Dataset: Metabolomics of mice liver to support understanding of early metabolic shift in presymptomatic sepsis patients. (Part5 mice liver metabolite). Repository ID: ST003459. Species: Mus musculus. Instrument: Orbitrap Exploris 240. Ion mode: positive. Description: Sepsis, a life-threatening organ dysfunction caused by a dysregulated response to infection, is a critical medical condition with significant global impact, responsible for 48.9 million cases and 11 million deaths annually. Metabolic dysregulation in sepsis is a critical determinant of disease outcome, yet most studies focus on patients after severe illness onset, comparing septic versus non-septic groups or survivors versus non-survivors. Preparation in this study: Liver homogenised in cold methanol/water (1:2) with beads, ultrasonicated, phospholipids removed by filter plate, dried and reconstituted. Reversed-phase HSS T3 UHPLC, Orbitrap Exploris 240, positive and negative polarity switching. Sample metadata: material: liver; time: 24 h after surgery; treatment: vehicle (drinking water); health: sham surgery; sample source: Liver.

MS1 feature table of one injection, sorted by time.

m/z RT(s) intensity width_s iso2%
249.037 76 4.8e5 5 -
289.162 76 4.1e5 3 -
122.027 76 4.1e5 3 -
273.121 76 6.5e5 2 -
156.042 76 5.4e5 4 -
205.082 76 2.8e5 3 -
203.086 77 5.7e5 5 -
140.068 77 3.6e5 5 -
236.162 77 2.6e5 3 -
132.102 77 2.3e5 9 -
360.150 78 6.3e5 3 -
325.113 78 4.0e5 3 -
159.076 78 2.7e5 4 -
365.105 78 2.2e5 3 -
363.235 78 6.7e5 2 -
210.097 78 3.5e5 5 -
166.053 78 3.2e5 3 -
119.959 78 2.2e5 15 -
173.042 79 1.6e6 3 3
168.087 79 6.6e5 3 -
262.103 79 4.9e5 5 -
73.969 79 3.6e5 13 -
186.087 79 2.0e5 2 -
260.053 80 1.4e6 3 -
126.055 80 1.2e6 3 -
186.076 80 9.0e5 3 -
222.097 80 6.9e5 3 -
259.086 80 6.4e5 3 -
89.964 80 5.0e5 20 -
138.055 80 3.1e5 3 -
150.076 80 2.1e5 3 -
315.168 80 2.1e5 3 -
86.096 80 1.9e5 3 -
177.087 80 7.1e5 3 -
168.066 80 3.1e5 3 -
370.074 81 1.7e6 3 -
130.086 81 2.3e5 5 -
86.060 82 1.9e6 3 -
276.167 82 6.2e5 3 -
170.092 82 5.8e5 3 -
